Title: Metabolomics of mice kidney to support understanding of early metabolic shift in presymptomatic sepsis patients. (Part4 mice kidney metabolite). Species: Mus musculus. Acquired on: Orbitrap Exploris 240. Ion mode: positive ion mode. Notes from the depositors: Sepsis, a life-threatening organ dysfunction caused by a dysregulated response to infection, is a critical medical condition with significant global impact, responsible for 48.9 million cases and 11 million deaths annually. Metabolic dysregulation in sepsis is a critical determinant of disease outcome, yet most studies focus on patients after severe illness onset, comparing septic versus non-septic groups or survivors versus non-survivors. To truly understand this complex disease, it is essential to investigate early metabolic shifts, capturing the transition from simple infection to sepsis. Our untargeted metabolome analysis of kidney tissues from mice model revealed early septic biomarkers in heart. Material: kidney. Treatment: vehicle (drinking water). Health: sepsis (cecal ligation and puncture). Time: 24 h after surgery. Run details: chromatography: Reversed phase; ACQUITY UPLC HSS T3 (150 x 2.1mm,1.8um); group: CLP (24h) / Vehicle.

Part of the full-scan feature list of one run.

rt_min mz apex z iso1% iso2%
5.73 611.388 6.4e5 1 34 -
5.73 502.299 6.2e5 1 28 -
5.73 571.357 5.5e5 - - -
5.73 546.793 5.2e5 - - -
5.73 379.234 3.2e5 - - -
5.74 72.081 1.6e6 - - -
5.74 340.198 1.4e6 - - -
5.74 225.121 1.2e6 - - -
5.74 268.127 9.6e5 - - -
5.74 161.071 7.5e5 - - -
5.74 229.118 7.4e5 - - -
5.74 599.677 6.0e5 3 96 -
5.74 104.071 5.7e5 - - -
5.74 317.161 5.4e5 - - -
5.74 371.265 4.6e5 - - -
5.74 398.222 3.4e5 - - -
5.74 228.134 3.2e5 - - -
5.75 384.772 2.4e6 2 48 -
5.75 380.193 2.1e6 2 35 -
5.75 373.281 2.1e6 1 17 -
5.75 442.267 1.4e6 - - -
5.75 256.850 7.1e5 3 46 -
5.75 714.488 6.5e5 - - -
5.75 442.518 4.5e5 - - -
5.75 535.327 4.4e5 2 52 -
5.75 421.255 4.1e5 - - -
5.75 601.669 3.1e5 3 106 -
5.76 345.250 9.9e5 1 16 -
5.76 607.327 6.0e5 3 81 -
5.76 585.809 5.9e5 2 62 -
5.76 505.256 4.9e5 - - -
5.76 552.966 4.6e5 3 88 -
5.76 883.528 4.1e5 2 94 -
5.76 596.682 4.0e5 3 102 -
5.76 298.129 4.0e5 - - -
5.76 360.870 3.8e5 - - -
5.76 558.325 3.4e5 - - -
5.77 281.150 1.8e6 1 18 11
5.77 504.282 1.1e6 1 28 -
5.77 234.134 8.3e5 - - -
5.77 372.170 7.8e5 - - -
5.77 361.245 6.7e5 - - -
5.77 216.123 6.7e5 - - -
5.77 474.258 6.6e5 2 42 -
5.77 494.767 5.1e5 - - -
5.77 430.230 5.1e5 2 58 -
5.77 563.839 4.8e5 2 55 -
5.77 466.751 3.6e5 2 50 -
5.77 638.799 3.3e5 - - -
5.77 664.786 3.3e5 2 72 -
5.77 256.116 3.1e5 - - -
5.78 279.134 2.2e6 1 17 -
5.78 401.287 9.7e5 - - -
5.78 473.308 9.2e5 - - -
5.78 359.240 5.5e5 - - -
5.78 304.187 3.6e5 - - -
5.78 302.160 3.3e5 - - -
5.78 606.316 3.1e5 2 78 -
5.80 282.143 2.3e6 1 8 -
5.80 258.074 1.5e6 1 13 -
5.80 184.097 1.1e6 - - -
5.80 423.224 5.4e5 1 34 -
5.80 290.171 5.3e5 - - -
5.80 422.246 4.6e5 3 63 -
5.80 482.764 4.5e5 - - -
5.80 312.154 3.4e5 - - -
5.80 598.308 3.4e5 - - -
5.81 240.079 1.0e6 - - -
5.81 554.625 4.7e5 3 67 -
5.81 721.866 4.3e5 2 56 -
5.81 269.159 4.1e5 - - -
5.81 449.783 3.8e5 - - -
5.81 433.193 3.5e5 - - -
5.81 393.225 3.3e5 - - -
5.81 450.767 3.1e5 - - -
5.82 618.365 2.2e6 3 93 -
5.82 517.276 1.8e6 2 61 -
5.82 384.115 1.0e6 - - -
5.82 516.755 1.0e6 2 33 -
5.82 415.208 7.9e5 - - -
5.82 542.337 6.8e5 3 83 -
5.82 331.198 5.7e5 - - -
5.82 459.256 4.3e5 - - -
5.82 640.871 4.2e5 2 78 -
5.83 179.070 2.8e6 - - -
5.83 265.122 2.7e6 - - -
5.83 360.215 1.4e6 1 21 -
5.83 206.139 1.3e6 - - -
5.83 136.076 8.7e5 - - -
5.83 430.278 6.7e5 - - -
5.83 427.583 5.4e5 - - -
5.83 137.060 5.3e5 - - -
5.83 218.079 4.5e5 - - -
5.83 104.053 3.9e5 - - -
5.83 526.262 3.4e5 - - -
5.83 544.256 3.3e5 - - -
5.84 143.118 1.2e6 - - -
5.84 288.192 9.3e5 - - -
5.84 613.033 8.1e5 3 126 -
5.84 297.145 8.0e5 - - -
5.84 221.170 8.0e5 - - -
5.84 340.150 7.6e5 - - -
5.84 211.105 6.4e5 - - -
5.84 404.193 6.0e5 1 24 -
5.84 362.132 5.7e5 - - -
5.84 366.219 4.6e5 - - -
5.84 104.071 3.9e5 - - -
5.84 342.156 3.6e5 - - -
5.84 213.160 3.1e5 - - -
5.84 446.273 3.1e5 1 26 -
5.85 431.219 2.6e6 2 43 -
5.85 120.081 1.1e6 - - -
5.85 458.309 1.1e6 1 25 -
5.85 247.129 9.0e5 - - -
5.85 568.809 8.9e5 2 48 -
5.85 466.235 8.5e5 2 46 -
5.85 254.094 8.1e5 - - -
5.85 476.266 6.5e5 - - -
5.85 373.280 5.8e5 - - -
5.85 533.293 5.6e5 1 20 -
5.85 245.090 4.9e5 - - -
5.85 345.213 4.4e5 - - -
5.85 372.225 4.0e5 - - -
5.85 300.155 3.8e5 - - -
5.85 361.208 3.2e5 - - -
5.86 157.133 2.1e6 1 9 -
5.86 501.315 1.8e6 1 21 -
5.86 597.373 1.7e6 1 33 -
5.86 544.765 1.2e6 2 58 -
5.86 523.257 1.1e6 2 63 -
5.86 373.256 8.1e5 1 17 -
5.86 478.251 7.7e5 1 22 -
5.86 500.233 6.8e5 - - -
5.86 241.095 3.6e5 - - -
5.86 572.259 3.6e5 2 38 -
5.86 303.064 3.5e5 - - -
5.86 382.245 3.4e5 - - -
5.86 373.244 3.2e5 - - -
5.86 607.833 3.2e5 - - -
5.87 427.253 1.4e6 1 19 -
5.87 185.128 1.1e6 1 9 -
5.87 274.176 8.9e5 - - -
5.87 642.044 7.9e5 3 86 -
5.87 401.287 5.6e5 1 23 -
5.87 423.235 5.0e5 - - -
5.87 116.042 4.5e5 - - -
5.87 583.685 3.8e5 3 100 -
5.87 570.846 3.4e5 - - -
5.87 416.287 3.1e5 - - -
5.88 87.044 8.7e5 - - -
5.88 133.049 5.1e5 - - -
5.88 435.281 4.6e5 - - -
5.88 101.023 4.5e5 - - -
5.88 584.338 4.3e5 3 114 -
5.88 585.852 4.0e5 - - -
5.89 255.132 2.3e6 1 11 -
5.89 326.169 2.1e6 1 15 -
5.89 451.733 1.6e6 2 47 -
5.89 290.171 1.6e6 - - -
5.89 256.850 1.1e6 - - -
5.89 312.153 1.0e6 - - -
5.89 215.139 9.8e5 - - -
5.89 306.145 9.1e5 - - -
5.89 499.255 8.9e5 2 37 -
5.89 300.217 7.5e5 - - -
5.89 286.176 6.4e5 - - -
5.89 502.298 5.4e5 - - -
5.89 493.288 5.0e5 - - -
5.89 389.239 3.9e5 - - -
5.89 630.304 3.8e5 - - -
5.89 692.373 3.5e5 - - -
5.91 359.229 2.1e6 1 17 -
5.91 522.304 8.4e5 - - -
5.91 333.192 6.9e5 1 24 -
5.91 442.303 4.9e5 - - -
5.91 488.211 3.9e5 2 52 -
5.91 381.211 3.9e5 - - -
5.92 253.128 2.5e6 - - -
5.92 407.185 1.2e6 - - -
5.92 331.198 8.9e5 - - -
5.92 512.745 6.8e5 - - -
5.92 281.099 6.1e5 - - -
5.92 270.155 6.0e5 - - -
5.92 314.717 4.1e5 - - -
5.92 565.334 4.0e5 - - -
5.92 353.180 3.4e5 - - -
5.92 393.213 3.4e5 - - -
5.93 308.197 2.8e6 1 16 -
5.93 509.955 6.2e5 3 84 -
5.93 350.171 5.9e5 - - -
5.93 451.259 4.0e5 2 38 -
5.93 347.192 3.2e5 - - -
5.94 456.743 1.2e6 2 44 -
5.94 481.743 9.3e5 2 48 -
5.94 242.666 7.7e5 - - -
5.94 393.726 4.6e5 - - -
5.94 268.184 4.4e5 - - -
5.94 484.324 3.9e5 - - -
5.94 439.224 3.1e5 - - -
5.94 159.102 3.1e5 - - -
5.95 344.211 1.6e6 2 31 -
5.95 300.099 1.5e6 - - -
5.95 476.249 1.1e6 2 54 -
5.95 261.090 6.1e5 - - -
5.95 428.287 5.2e5 - - -
5.95 184.097 4.8e5 - - -
5.95 386.213 4.6e5 - - -
5.95 304.151 4.2e5 - - -
5.95 346.186 3.8e5 - - -
5.95 584.839 3.6e5 2 72 -
5.96 253.152 2.1e6 1 12 -
5.96 461.334 1.8e6 - - -
5.96 199.144 9.6e5 - - -
5.96 310.174 7.6e5 - - -
5.96 248.095 7.3e5 - - -
5.96 313.122 6.7e5 1 15 -
5.96 755.078 5.7e5 3 135 -
5.96 373.281 5.0e5 - - -
5.96 388.219 4.3e5 - - -
5.96 566.810 3.8e5 - - -
5.96 552.969 3.3e5 3 88 -
5.96 557.809 3.2e5 - - -
5.97 361.198 1.5e6 1 19 -
5.97 419.227 1.4e6 2 42 -
5.97 702.379 1.3e6 1 30 -
5.97 666.362 7.5e5 2 73 -
5.97 293.190 5.6e5 - - -
5.97 580.692 5.0e5 3 91 -
5.97 526.362 4.7e5 2 54 -
5.97 425.251 4.4e5 - - -
5.97 426.235 3.8e5 2 65 -
5.97 735.391 3.3e5 - - -
5.97 585.373 3.1e5 - - -
5.98 246.145 1.1e6 - - -
5.98 334.161 1.0e6 - - -
5.98 831.421 9.4e5 1 48 -
5.98 283.126 7.7e5 - - -
5.98 460.276 5.9e5 - - -
5.98 473.572 4.7e5 3 89 -
5.98 601.335 4.4e5 - - -
5.98 689.027 4.1e5 3 116 -
5.98 268.127 3.8e5 - - -
5.98 853.404 3.8e5 1 44 -
5.98 709.855 3.8e5 1 25 -
5.98 433.302 3.3e5 - - -
5.99 580.620 1.2e6 3 96 -
5.99 503.793 1.0e6 - - -
5.99 188.092 8.5e5 - - -
5.99 722.053 7.7e5 3 135 -
5.99 670.320 7.5e5 2 77 -
5.99 503.543 7.4e5 2 80 -
5.99 332.218 7.3e5 - - -
5.99 654.350 7.2e5 2 78 -
5.99 658.341 6.8e5 3 121 -
5.99 335.188 6.5e5 - - -
5.99 541.792 6.3e5 2 88 -
5.99 542.042 6.0e5 - - -
5.99 436.570 4.4e5 3 76 -
5.99 290.171 3.9e5 - - -
5.99 444.293 3.8e5 - - -
5.99 71.541 3.7e5 - - -
5.99 678.382 3.6e5 3 145 -
5.99 618.039 3.2e5 - - -
6.01 255.131 1.3e6 - - -
6.01 462.238 1.1e6 - - -
6.01 256.175 8.2e5 - - -
6.01 133.086 8.2e5 - - -
6.01 576.020 6.4e5 3 122 -
6.01 215.139 6.0e5 - - -
6.01 519.785 5.4e5 2 46 -
6.01 254.094 5.3e5 - - -
6.01 120.065 4.4e5 - - -
6.01 170.081 3.9e5 - - -
6.02 274.212 1.8e6 - - -
6.02 267.134 1.8e6 - - -
6.02 423.222 1.3e6 2 34 -
6.02 538.810 1.1e6 2 69 -
6.02 364.755 1.1e6 2 45 -
6.02 251.106 8.1e5 - - -
6.02 359.229 5.5e5 - - -
6.02 210.074 3.8e5 - - -
6.03 219.134 1.6e6 - - -
6.03 302.207 1.2e6 1 13 -
6.03 439.225 9.8e5 - - -
6.03 304.187 9.5e5 - - -
6.03 317.179 8.0e5 3 50 -
6.03 354.706 8.0e5 2 45 -
6.03 432.236 6.8e5 - - -
6.03 229.118 5.8e5 - - -
6.03 269.111 5.6e5 - - -
6.03 401.287 5.1e5 - - -
6.03 201.123 4.8e5 - - -
6.03 653.796 4.3e5 2 63 -
6.03 326.169 4.2e5 - - -
6.03 171.113 4.1e5 - - -
6.03 630.844 4.1e5 - - -
6.03 486.254 3.8e5 - - -
6.04 373.245 2.0e6 1 17 -
6.04 575.818 1.4e6 2 60 -
6.04 581.870 9.3e5 2 65 -
6.04 694.734 9.1e5 3 128 -
6.04 648.689 7.5e5 3 102 -
6.04 455.741 7.0e5 2 43 -
6.04 384.214 4.7e5 3 64 -
6.04 351.243 4.2e5 3 87 -
6.04 728.874 3.6e5 2 75 -
6.04 324.189 3.5e5 - - -
6.04 474.293 3.4e5 - - -
6.04 293.117 3.3e5 - - -
6.05 433.914 1.6e6 3 79 -
6.05 650.369 1.6e6 2 77 -
6.05 296.158 9.9e5 - - -
6.05 314.160 7.5e5 - - -
6.05 346.186 7.3e5 - - -
6.05 302.166 6.6e5 - - -
6.05 104.053 4.4e5 - - -
6.05 603.325 4.3e5 1 37 -
6.05 526.827 4.1e5 2 67 -
6.05 430.303 3.7e5 - - -
6.05 636.892 3.5e5 - - -
6.05 553.802 3.5e5 2 61 -
6.06 292.133 1.1e6 - - -
6.06 451.267 8.3e5 - - -
6.06 570.697 7.9e5 3 98 -
6.06 116.071 6.4e5 - - -
6.06 257.093 6.1e5 - - -
6.06 306.179 5.3e5 2 27 -
6.06 421.219 5.0e5 - - -
6.06 428.274 4.5e5 - - -
6.06 479.296 3.9e5 2 59 -
6.06 570.851 3.2e5 - - -
6.06 431.262 3.1e5 - - -
6.07 260.160 1.5e6 - - -
6.07 822.736 1.4e6 3 141 -
6.07 275.100 1.2e6 - - -
6.07 536.828 9.5e5 2 59 -
6.07 643.340 7.7e5 - - -
6.07 617.555 7.7e5 - - -
6.07 456.767 7.6e5 2 50 -
6.07 453.259 7.3e5 2 57 -
6.07 442.757 5.7e5 - - -
6.07 242.150 5.6e5 - - -
6.07 587.315 4.7e5 - - -
6.07 617.304 4.7e5 2 102 -
6.07 597.763 4.4e5 - - -
6.07 503.288 4.3e5 - - -
6.07 336.159 4.0e5 - - -
6.07 687.713 3.8e5 3 122 -
6.08 491.259 2.0e6 - - -
6.08 404.920 1.6e6 3 85 -
6.08 492.263 1.3e6 2 39 -
6.08 700.066 7.1e5 3 149 -
6.08 515.282 5.8e5 - - -
6.08 803.729 5.7e5 3 142 -
6.08 537.265 5.0e5 - - -
6.08 135.102 3.6e5 - - -
6.08 244.154 3.6e5 - - -
6.08 435.271 3.5e5 - - -
6.08 592.817 3.4e5 - - -
6.08 603.298 3.4e5 - - -
6.09 350.217 2.3e6 2 35 -
6.09 300.199 1.9e6 2 35 -
6.09 656.391 1.7e6 2 71 -
6.09 302.111 1.5e6 - - -
6.09 386.720 9.5e5 2 38 -
6.09 263.103 8.0e5 - - -
6.09 511.250 7.4e5 - - -
6.09 352.187 7.3e5 - - -
6.09 447.738 6.3e5 - - -
6.09 605.693 6.1e5 3 122 -
6.09 407.266 5.9e5 - - -
6.09 204.123 5.9e5 - - -
6.09 430.266 5.7e5 - - -
6.09 614.342 5.4e5 3 85 -
6.09 361.209 4.6e5 - - -
6.09 449.261 3.2e5 - - -
6.11 584.304 2.4e6 - - -
6.11 599.391 1.9e6 1 35 -
6.11 391.228 8.5e5 3 54 -
6.11 609.848 7.6e5 2 87 -
6.11 571.287 7.3e5 2 62 -
6.11 603.574 3.6e5 - - -
6.11 506.269 3.1e5 - - -
6.12 354.200 2.5e6 1 16 -
6.12 213.160 2.4e6 - - -
6.12 461.334 2.4e6 1 25 -
6.12 630.863 2.2e6 2 66 -
6.12 253.152 2.1e6 - - -
6.12 359.265 1.6e6 1 18 -
6.12 420.911 1.3e6 3 74 -
6.12 314.208 8.7e5 - - -
6.12 483.316 6.7e5 - - -
6.12 185.165 5.8e5 - - -
6.12 277.118 5.5e5 - - -
6.12 316.127 4.4e5 - - -
6.12 690.383 4.0e5 - - -
6.12 560.366 3.5e5 - - -
6.12 206.045 3.2e5 - - -
6.13 502.290 2.1e6 2 52 -
6.13 676.358 1.9e6 2 78 -
